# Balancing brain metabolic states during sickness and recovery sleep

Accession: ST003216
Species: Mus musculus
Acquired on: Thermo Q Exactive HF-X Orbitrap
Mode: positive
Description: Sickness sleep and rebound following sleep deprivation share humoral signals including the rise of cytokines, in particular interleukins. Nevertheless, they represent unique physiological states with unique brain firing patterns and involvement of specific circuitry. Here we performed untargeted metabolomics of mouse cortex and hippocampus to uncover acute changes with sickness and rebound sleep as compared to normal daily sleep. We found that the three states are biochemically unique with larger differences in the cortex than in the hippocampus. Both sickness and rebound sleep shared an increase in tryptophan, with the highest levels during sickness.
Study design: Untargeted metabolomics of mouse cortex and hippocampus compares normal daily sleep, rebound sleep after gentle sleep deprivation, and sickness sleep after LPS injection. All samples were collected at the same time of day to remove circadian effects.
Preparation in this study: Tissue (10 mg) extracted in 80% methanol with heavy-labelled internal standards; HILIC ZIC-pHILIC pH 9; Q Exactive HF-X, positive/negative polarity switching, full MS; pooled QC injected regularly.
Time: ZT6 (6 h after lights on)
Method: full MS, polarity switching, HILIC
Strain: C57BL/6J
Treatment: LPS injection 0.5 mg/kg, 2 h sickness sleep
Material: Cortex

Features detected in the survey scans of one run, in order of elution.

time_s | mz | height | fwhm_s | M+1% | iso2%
276 | 159.0627 | 3.6e6 | 15 | 7 | -
276 | 423.1822 | 2.0e6 | 24 | 14 | 11
276 | 297.1700 | 1.3e6 | 19 | - | -
276 | 82.0651 | 1.1e6 | 19 | - | -
276 | 385.2061 | 5.0e5 | 20 | - | -
276 | 271.0920 | 4.2e5 | 17 | - | -
276 | 451.2449 | 3.2e5 | 18 | - | -
277 | 282.1431 | 2.1e6 | 19 | 17 | -
277 | 228.2320 | 1.8e6 | 24 | 17 | -
277 | 281.1469 | 4.5e5 | 11 | - | -
277 | 445.1642 | 3.7e5 | 22 | - | -
277 | 761.5873 | 2.9e5 | 21 | - | -
279 | 85.0760 | 1.7e6 | 4 | - | -
279 | 80.0494 | 1.6e6 | 21 | - | -
279 | 158.1175 | 1.2e6 | 25 | - | -
279 | 112.0868 | 1.1e6 | 6 | - | -
279 | 245.1188 | 7.7e5 | 18 | 13 | -
280 | 298.1664 | 6.1e6 | 21 | 13 | -
280 | 263.1293 | 2.8e6 | 18 | 11 | -
280 | 119.0597 | 3.6e5 | 16 | - | -
281 | 280.1435 | 5.3e6 | 20 | 9 | -
281 | 160.0967 | 4.5e6 | 7 | 7 | -
281 | 125.0709 | 3.5e6 | 7 | - | -
281 | 89.0597 | 1.1e6 | 25 | - | -
281 | 112.0756 | 1.1e6 | 20 | - | -
281 | 166.0723 | 9.5e5 | 16 | - | -
281 | 424.2024 | 8.3e5 | 17 | - | -
281 | 154.1110 | 5.7e5 | 16 | - | -
281 | 266.1231 | 4.9e5 | 16 | - | -
281 | 187.1076 | 4.9e5 | 20 | - | -
281 | 155.1044 | 2.8e5 | 15 | - | -
282 | 425.1988 | 1.5e6 | 18 | 16 | -
282 | 84.0525 | 1.1e6 | 19 | - | -
282 | 262.1329 | 7.0e5 | 19 | - | -
282 | 156.1116 | 5.2e5 | 16 | - | -
282 | 442.2254 | 3.6e5 | 18 | - | -
283 | 130.0498 | 3.5e6 | 15 | - | -
283 | 255.1435 | 2.4e6 | 19 | - | -
283 | 215.1084 | 4.5e5 | 19 | - | -
284 | 137.0839 | 1.6e6 | 9 | - | -
284 | 446.2185 | 3.7e5 | 17 | - | -
284 | 212.1009 | 3.3e5 | 20 | - | -
285 | 160.0968 | 3.3e6 | 8 | - | -
285 | 528.2620 | 4.7e5 | 25 | 23 | -
285 | 402.1398 | 2.9e5 | 15 | - | -
286 | 197.1131 | 6.0e6 | 4 | - | -
286 | 218.1385 | 5.2e6 | 13 | 8 | -
286 | 85.0760 | 4.5e6 | 3 | - | -
286 | 125.0709 | 3.9e6 | 10 | - | -
286 | 194.0845 | 3.2e6 | 24 | - | -
286 | 135.1015 | 2.9e6 | 12 | - | -
286 | 98.0712 | 1.5e6 | 4 | - | -
286 | 101.0709 | 1.3e6 | 35 | - | -
286 | 112.0869 | 1.1e6 | 4 | - | -
286 | 182.1604 | 1.1e6 | 16 | - | -
286 | 103.0865 | 1.0e6 | 7 | - | -
286 | 258.0808 | 1.0e6 | 32 | - | -
286 | 110.0713 | 9.9e5 | 4 | - | -
286 | 126.1025 | 9.4e5 | 9 | - | -
286 | 97.0760 | 6.0e5 | 6 | - | -
286 | 128.1183 | 4.6e5 | 4 | - | -
286 | 76.0393 | 3.6e5 | 11 | - | -
286 | 142.0975 | 3.4e5 | 9 | - | -
289 | 267.0584 | 6.7e5 | 14 | - | -
289 | 137.0686 | 5.4e5 | 5 | - | -
289 | 212.0891 | 2.8e5 | 29 | - | -
289 | 136.0637 | 2.7e5 | 14 | - | -
290 | 245.0766 | 2.8e6 | 12 | 8 | -
290 | 84.0808 | 6.3e5 | 7 | - | -
290 | 198.1165 | 5.7e5 | 7 | - | -
290 | 191.1025 | 4.6e5 | 19 | - | -
290 | 205.0989 | 4.6e5 | 7 | - | -
290 | 456.2457 | 3.4e5 | 15 | - | -
291 | 176.1134 | 3.5e6 | 12 | - | -
291 | 190.0821 | 3.6e5 | 12 | - | -
293 | 98.0712 | 1.4e6 | 5 | - | -
293 | 130.0862 | 1.3e6 | 15 | - | -
293 | 122.0711 | 5.4e5 | 5 | - | -
293 | 97.0760 | 4.6e5 | 5 | - | -
293 | 136.0870 | 3.4e5 | 10 | - | -
294 | 212.0901 | 3.3e5 | 15 | - | -
298 | 102.0661 | 5.5e6 | 10 | 3 | -
298 | 229.1545 | 6.6e5 | 34 | - | -
299 | 113.0345 | 1.8e6 | 6 | - | -
300 | 122.0690 | 1.5e6 | 17 | - | -
301 | 330.0593 | 4.1e6 | 37 | 11 | -
301 | 273.0840 | 4.4e5 | 14 | - | -
304 | 118.0862 | 2.6e6 | 3 | - | -
304 | 121.0606 | 5.1e5 | 15 | - | -
306 | 125.0709 | 4.0e6 | 15 | - | -
306 | 98.0713 | 9.1e5 | 5 | - | -
306 | 121.0695 | 6.5e5 | 11 | - | -
306 | 159.0277 | 5.3e5 | 15 | - | -
306 | 166.0813 | 3.0e5 | 18 | - | -
307 | 240.1089 | 1.7e6 | 23 | - | -
307 | 176.1084 | 3.0e5 | 7 | - | -
309 | 312.1515 | 3.3e6 | 15 | 6 | -
309 | 302.1244 | 3.3e6 | 15 | - | -
309 | 135.1016 | 2.9e6 | 9 | - | -
309 | 166.0820 | 3.8e5 | 14 | - | -
310 | 175.1102 | 4.5e6 | 7 | - | -
310 | 166.0895 | 4.4e5 | 12 | - | -
310 | 176.0937 | 4.4e5 | 10 | - | -
310 | 197.0781 | 3.6e5 | 19 | - | -
311 | 98.0712 | 1.1e6 | 5 | - | -
311 | 112.0868 | 7.8e5 | 5 | - | -
312 | 128.1013 | 2.1e6 | 9 | - | -
312 | 152.1281 | 1.5e6 | 32 | - | -
314 | 111.0810 | 2.9e6 | 18 | - | -
314 | 103.0542 | 2.6e6 | 12 | 10 | -
314 | 149.0597 | 8.3e5 | 14 | 10 | -
314 | 118.0651 | 7.6e5 | 18 | - | -
314 | 138.0428 | 6.6e5 | 19 | - | -
314 | 140.0793 | 6.4e5 | 16 | - | -
314 | 303.1276 | 5.3e5 | 14 | - | -
314 | 152.1075 | 4.3e5 | 15 | - | -
314 | 144.0808 | 4.3e5 | 16 | - | -
315 | 175.1101 | 6.1e6 | 7 | - | -
315 | 107.0491 | 6.2e5 | 17 | - | -
315 | 158.0899 | 4.4e5 | 17 | - | -
315 | 212.0889 | 3.1e5 | 9 | - | -
316 | 85.0760 | 1.3e6 | 5 | - | -
316 | 110.0712 | 7.9e5 | 5 | - | -
316 | 131.0491 | 6.3e5 | 16 | - | -
316 | 114.0726 | 6.2e5 | 15 | - | -
316 | 166.1042 | 4.5e5 | 19 | - | -
317 | 176.1324 | 4.9e5 | 12 | - | -
318 | 189.0868 | 2.9e6 | 7 | - | -
318 | 166.0696 | 3.9e5 | 15 | - | -
318 | 274.0917 | 3.7e5 | 36 | - | -
318 | 178.1176 | 3.3e5 | 15 | - | -
318 | 339.3446 | 3.2e5 | 60 | - | -
318 | 394.2033 | 3.0e5 | 15 | - | -
319 | 204.1229 | 3.2e6 | 7 | - | -
319 | 132.1019 | 1.7e6 | 28 | - | -
319 | 176.1092 | 6.6e5 | 11 | - | -
319 | 129.1099 | 5.9e5 | 9 | - | -
319 | 212.0890 | 5.3e5 | 7 | - | -
319 | 176.1098 | 5.2e5 | 5 | - | -
319 | 714.4677 | 3.7e5 | 59 | - | -
320 | 130.0498 | 3.5e6 | 5 | - | -
320 | 198.0872 | 3.6e5 | 35 | - | -
320 | 176.1193 | 3.2e5 | 16 | - | -
321 | 191.0550 | 2.7e5 | 22 | - | -
324 | 194.0845 | 5.0e6 | 8 | - | -
324 | 144.1019 | 1.2e6 | 20 | - | -
324 | 544.4565 | 9.5e5 | 129 | - | -
324 | 184.0604 | 4.4e5 | 25 | - | -
324 | 383.3149 | 2.7e5 | 50 | 30 | -
325 | 219.0974 | 5.0e6 | 26 | 10 | -
326 | 76.0756 | 3.3e5 | 19 | - | -
327 | 166.0974 | 1.1e6 | 87 | - | -
328 | 268.1037 | 4.8e6 | 5 | 10 | -
328 | 98.0713 | 3.6e6 | 5 | - | -
328 | 112.0869 | 2.3e6 | 5 | - | -
328 | 140.0818 | 1.8e6 | 5 | - | -
328 | 110.0713 | 1.5e6 | 5 | - | -
328 | 101.0709 | 1.4e6 | 44 | - | -
328 | 83.0603 | 9.9e5 | 59 | - | -
328 | 179.0927 | 9.7e5 | 6 | - | -
328 | 123.0665 | 9.3e5 | 6 | - | -
328 | 113.0709 | 9.1e5 | 7 | - | -
328 | 122.0713 | 8.7e5 | 5 | - | -
328 | 97.0760 | 7.8e5 | 5 | - | -
328 | 152.0818 | 7.5e5 | 6 | - | -
328 | 136.0869 | 7.0e5 | 6 | - | -
328 | 156.0768 | 6.5e5 | 7 | - | -
328 | 125.0821 | 6.4e5 | 5 | - | -
328 | 84.0556 | 6.0e5 | 7 | - | -
328 | 126.0662 | 5.7e5 | 5 | - | -
328 | 154.0975 | 5.5e5 | 5 | - | -
328 | 99.0553 | 5.5e5 | 9 | - | -
328 | 138.0662 | 5.4e5 | 5 | - | -
328 | 163.0978 | 5.1e5 | 5 | - | -
328 | 95.0604 | 5.1e5 | 5 | - | -
328 | 170.0924 | 5.1e5 | 8 | - | -
328 | 167.0926 | 4.8e5 | 6 | - | -
328 | 117.0658 | 4.7e5 | 6 | - | -
328 | 128.0818 | 4.7e5 | 5 | - | -
328 | 202.1086 | 3.8e5 | 3 | - | -
328 | 164.0929 | 3.8e5 | 6 | - | -
328 | 176.0927 | 3.4e5 | 8 | - | -
328 | 150.0662 | 3.3e5 | 6 | - | -
328 | 153.0770 | 3.3e5 | 5 | - | -
328 | 139.0978 | 3.2e5 | 7 | - | -
328 | 109.0760 | 3.1e5 | 5 | - | -
328 | 127.0866 | 3.1e5 | 6 | - | -
328 | 209.1034 | 3.1e5 | 7 | - | -
328 | 148.0869 | 2.9e5 | 5 | - | -
328 | 188.0929 | 2.8e5 | 7 | - | -
328 | 206.1031 | 2.8e5 | 7 | - | -
328 | 184.1080 | 2.7e5 | 8 | - | -
331 | 129.1046 | 5.7e6 | 6 | - | -
331 | 125.0709 | 4.4e6 | 43 | - | -
331 | 73.0760 | 5.1e5 | 8 | - | -
331 | 254.1231 | 4.9e5 | 19 | - | -
331 | 212.0712 | 3.7e5 | 20 | - | -
332 | 130.0499 | 4.4e6 | 11 | - | -
332 | 516.4253 | 1.6e6 | 127 | - | -
332 | 237.0966 | 8.8e5 | 27 | 12 | -
333 | 219.0862 | 1.4e6 | 27 | 11 | -
333 | 292.1499 | 2.9e5 | 22 | - | -
334 | 212.1188 | 4.3e5 | 36 | - | -
335 | 139.1190 | 1.3e6 | 6 | - | -
336 | 194.0845 | 5.3e6 | 11 | - | -
336 | 239.1388 | 4.8e6 | 26 | - | -
336 | 488.3939 | 9.2e5 | 118 | - | -
336 | 172.0603 | 6.3e5 | 28 | - | -
337 | 129.1103 | 5.5e5 | 113 | - | -
337 | 313.1753 | 3.9e5 | 136 | 22 | -
338 | 212.0890 | 6.4e5 | 24 | - | -
341 | 135.1015 | 3.0e6 | 12 | - | -
341 | 240.1421 | 6.0e5 | 124 | - | -
341 | 193.1335 | 5.4e5 | 135 | - | -
341 | 280.1387 | 5.1e5 | 15 | - | -
341 | 129.0658 | 3.6e5 | 33 | - | -
342 | 194.0845 | 5.9e6 | 9 | - | -
342 | 112.0505 | 2.6e6 | 14 | 3 | -
342 | 298.0963 | 2.9e5 | 48 | - | -
343 | 545.4598 | 3.4e5 | 80 | - | -
344 | 194.0482 | 5.2e5 | 20 | - | -
345 | 85.0284 | 1.0e6 | 9 | - | -
345 | 228.0976 | 5.0e5 | 17 | - | -
346 | 122.0811 | 2.0e6 | 36 | - | -
346 | 184.0638 | 5.1e5 | 18 | - | -
346 | 256.1652 | 3.1e5 | 113 | - | -
346 | 381.0705 | 2.8e5 | 22 | - | -
348 | 148.0604 | 1.4e6 | 20 | 8 | -
348 | 92.1102 | 1.2e6 | 7 | - | -
348 | 118.0830 | 3.2e5 | 27 | - | -
349 | 86.0964 | 2.3e6 | 6 | - | -
349 | 98.0713 | 1.3e6 | 6 | - | -
349 | 84.0556 | 6.8e5 | 5 | - | -
349 | 112.0869 | 5.6e5 | 7 | - | -
349 | 140.0818 | 5.5e5 | 5 | - | -
349 | 126.0661 | 5.4e5 | 9 | - | -
349 | 110.0713 | 5.3e5 | 6 | - | -
349 | 73.0760 | 4.1e5 | 8 | - | -
349 | 179.0928 | 3.7e5 | 6 | - | -
349 | 97.0760 | 3.7e5 | 6 | - | -
349 | 102.0549 | 3.3e5 | 27 | - | -
350 | 157.0607 | 2.1e6 | 7 | - | -
351 | 239.1388 | 4.6e6 | 55 | - | -
351 | 268.1037 | 3.3e6 | 5 | - | -
351 | 241.1544 | 3.2e6 | 88 | - | -
351 | 85.0284 | 1.8e6 | 6 | - | -
351 | 663.4528 | 3.7e5 | 66 | - | -
351 | 383.2171 | 2.8e5 | 121 | - | -
352 | 149.0234 | 6.0e6 | 5 | - | -
352 | 125.0709 | 3.8e6 | 16 | - | -
352 | 262.1646 | 3.4e6 | 19 | 12 | -
353 | 86.0964 | 5.9e6 | 5 | - | -
353 | 135.1015 | 3.1e6 | 23 | - | -
353 | 322.1063 | 2.9e6 | 20 | 13 | 4
353 | 212.0900 | 8.9e5 | 10 | - | -
355 | 162.0760 | 5.6e6 | 5 | - | -
355 | 204.1172 | 1.5e6 | 11 | - | -
355 | 118.0836 | 4.6e5 | 6 | - | -
355 | 204.1333 | 2.8e5 | 17 | - | -
357 | 85.0284 | 2.6e6 | 6 | - | -
357 | 212.0986 | 1.8e6 | 5 | - | -
357 | 204.1155 | 5.3e5 | 31 | - | -
357 | 132.1137 | 4.4e5 | 19 | - | -
357 | 173.1284 | 3.1e5 | 14 | - | -
358 | 86.0600 | 1.3e6 | 43 | - | -
358 | 118.0964 | 5.2e5 | 10 | - | -
358 | 118.0763 | 5.1e5 | 20 | - | -
358 | 132.0989 | 5.1e5 | 16 | - | -
358 | 132.0901 | 4.7e5 | 15 | - | -
358 | 204.1347 | 4.7e5 | 12 | - | -
358 | 139.1322 | 4.6e5 | 7 | - | -
358 | 204.1393 | 4.2e5 | 8 | - | -
358 | 185.1536 | 2.8e5 | 112 | - | -
358 | 228.1229 | 2.7e5 | 63 | - | -
359 | 138.1157 | 2.4e6 | 15 | - | -
359 | 204.0983 | 1.5e6 | 14 | 11 | -
359 | 242.1577 | 4.7e5 | 81 | - | -
359 | 201.0869 | 3.7e5 | 21 | - | -
359 | 204.1097 | 3.0e5 | 14 | - | -
360 | 212.0892 | 7.9e5 | 26 | - | -
360 | 204.1042 | 3.2e5 | 8 | - | -
361 | 85.0284 | 3.7e6 | 11 | - | -
361 | 205.1206 | 9.8e5 | 19 | - | -
361 | 118.0755 | 6.7e5 | 19 | - | -
361 | 118.0837 | 5.0e5 | 14 | - | -
361 | 370.2332 | 3.7e5 | 19 | - | -
361 | 155.1066 | 3.4e5 | 200 | - | -
361 | 133.0988 | 2.9e5 | 14 | - | -
362 | 119.0895 | 4.8e6 | 17 | 6 | -
362 | 157.0607 | 3.4e6 | 23 | - | -
362 | 132.1048 | 5.9e5 | 11 | - | -
362 | 87.0998 | 5.5e5 | 12 | - | -
362 | 205.0816 | 4.9e5 | 27 | - | -
362 | 343.1892 | 4.1e5 | 14 | - | -
363 | 145.0495 | 1.4e6 | 15 | - | -
363 | 84.0444 | 1.1e6 | 16 | - | -
363 | 250.0507 | 6.2e5 | 87 | - | -
363 | 239.1058 | 3.5e5 | 25 | - | -
363 | 489.3973 | 3.4e5 | 115 | - | -
364 | 204.0999 | 1.8e6 | 15 | - | -
364 | 204.1455 | 1.5e6 | 19 | 11 | -
364 | 144.1018 | 9.0e5 | 19 | - | -
364 | 204.1318 | 6.3e5 | 8 | - | -
367 | 116.0705 | 1.0e6 | 16 | - | -
367 | 146.9803 | 5.9e5 | 81 | - | -
367 | 223.0341 | 5.5e5 | 30 | - | -
367 | 332.1463 | 5.4e5 | 15 | - | -
367 | 339.1635 | 4.8e5 | 27 | - | -
367 | 111.0552 | 4.5e5 | 31 | - | -
367 | 144.1382 | 4.5e5 | 16 | - | -
367 | 204.1397 | 3.5e5 | 10 | - | -
367 | 319.1148 | 3.3e5 | 25 | - | -
367 | 160.0967 | 2.9e5 | 93 | - | -
368 | 190.1073 | 2.9e6 | 43 | - | -
369 | 125.0709 | 3.5e6 | 12 | - | -
369 | 130.0862 | 8.1e5 | 30 | - | -
369 | 304.1150 | 2.7e5 | 16 | - | -
370 | 201.0521 | 3.4e6 | 28 | 5 | -
374 | 135.1015 | 2.8e6 | 8 | - | -
374 | 137.0324 | 7.9e5 | 6 | - | -
374 | 186.1124 | 3.2e5 | 17 | - | -
375 | 137.0372 | 3.0e5 | 9 | - | -
375 | 137.0540 | 2.9e5 | 14 | - | -
375 | 212.0774 | 2.7e5 | 17 | - | -
375 | 174.1488 | 2.7e5 | 15 | - | -
376 | 137.0432 | 7.9e5 | 11 | - | -
376 | 137.0497 | 6.7e5 | 9 | - | -
376 | 213.1232 | 3.7e5 | 33 | - | -
376 | 137.0397 | 3.2e5 | 6 | - | -
377 | 69.0699 | 3.3e5 | 15 | - | -
377 | 67.2713 | 3.0e5 | 12 | - | -
378 | 372.1508 | 3.0e6 | 14 | 15 | -
378 | 138.0428 | 2.0e6 | 12 | - | -
378 | 400.1821 | 1.2e6 | 11 | 20 | -
378 | 559.1499 | 5.3e5 | 9 | - | -
378 | 480.1751 | 4.5e5 | 10 | - | -
379 | 210.1336 | 2.5e6 | 121 | - | -
379 | 407.1992 | 2.4e6 | 11 | 12 | -
379 | 537.1681 | 2.2e6 | 9 | 18 | -
379 | 291.0695 | 1.6e6 | 14 | 11 | -
379 | 212.0891 | 1.0e6 | 28 | - | -
379 | 307.0433 | 7.9e5 | 14 | - | -
379 | 270.0850 | 4.7e5 | 11 | - | -
379 | 67.2707 | 3.8e5 | 12 | - | -
379 | 350.2063 | 3.5e5 | 17 | - | -
379 | 439.1930 | 3.1e5 | 16 | - | -
379 | 132.0990 | 2.9e5 | 17 | - | -
380 | 214.0907 | 5.8e6 | 69 | - | -
380 | 175.0713 | 1.6e6 | 26 | - | -
380 | 137.0591 | 1.1e6 | 10 | - | -
380 | 212.0691 | 8.9e5 | 33 | - | -
380 | 110.0348 | 4.2e5 | 11 | - | -
381 | 135.1015 | 2.8e6 | 8 | - | -
381 | 152.1281 | 1.9e6 | 186 | - | -
381 | 91.1068 | 4.8e5 | 11 | - | -
383 | 173.0920 | 5.8e5 | 25 | - | -
383 | 139.1062 | 4.7e5 | 30 | - | -
383 | 139.1221 | 4.6e5 | 16 | - | -
383 | 688.1549 | 4.1e5 | 7 | - | -
383 | 464.1426 | 3.1e5 | 54 | - | -
384 | 144.9821 | 1.2e6 | 83 | - | -
384 | 199.0633 | 3.8e5 | 14 | - | -
384 | 163.0753 | 3.8e5 | 143 | - | -
385 | 352.1233 | 4.1e5 | 29 | - | -
385 | 133.0719 | 3.2e5 | 10 | - | -
385 | 316.1021 | 3.1e5 | 21 | - | -
386 | 158.0678 | 2.8e6 | 5 | - | -
386 | 139.0501 | 2.4e6 | 5 | - | -
387 | 133.0317 | 5.1e6 | 6 | - | -
387 | 125.0709 | 3.4e6 | 11 | - | -
387 | 122.0811 | 2.2e6 | 45 | - | -
387 | 194.0481 | 4.6e5 | 26 | - | -
387 | 424.1522 | 4.0e5 | 11 | - | -
388 | 392.1479 | 1.4e6 | 7 | 16 | -
389 | 156.0870 | 5.2e5 | 12 | - | -
389 | 356.1166 | 3.3e5 | 9 | - | -
390 | 155.0751 | 1.7e6 | 14 | 10 | 48
390 | 156.0571 | 4.8e5 | 16 | - | -
390 | 156.0669 | 4.2e5 | 12 | - | -
392 | 104.0528 | 1.6e6 | 14 | - | -
392 | 140.0442 | 6.4e5 | 11 | - | -
392 | 102.0549 | 5.0e5 | 17 | - | -
392 | 150.0619 | 3.6e5 | 10 | - | -
392 | 150.0729 | 3.4e5 | 14 | - | -
392 | 119.0161 | 3.3e5 | 14 | - | -
392 | 151.0578 | 3.0e5 | 12 | - | -
392 | 234.0492 | 2.8e5 | 11 | - | -
393 | 109.0633 | 4.6e6 | 14 | - | -
393 | 155.0688 | 4.5e6 | 14 | - | -
393 | 152.0541 | 1.9e6 | 14 | - | -
393 | 367.1594 | 4.4e5 | 14 | - | -
394 | 268.1035 | 1.2e6 | 5 | - | -
394 | 107.0654 | 8.7e5 | 15 | - | -
394 | 91.0397 | 3.1e5 | 14 | - | -
395 | 190.1073 | 4.0e6 | 65 | 8 | -
395 | 156.0681 | 6.6e5 | 12 | - | -
395 | 222.1252 | 6.5e5 | 18 | - | -
395 | 194.1021 | 4.0e5 | 24 | - | -
396 | 212.0893 | 1.0e6 | 24 | - | -
396 | 158.0447 | 5.8e5 | 18 | - | -
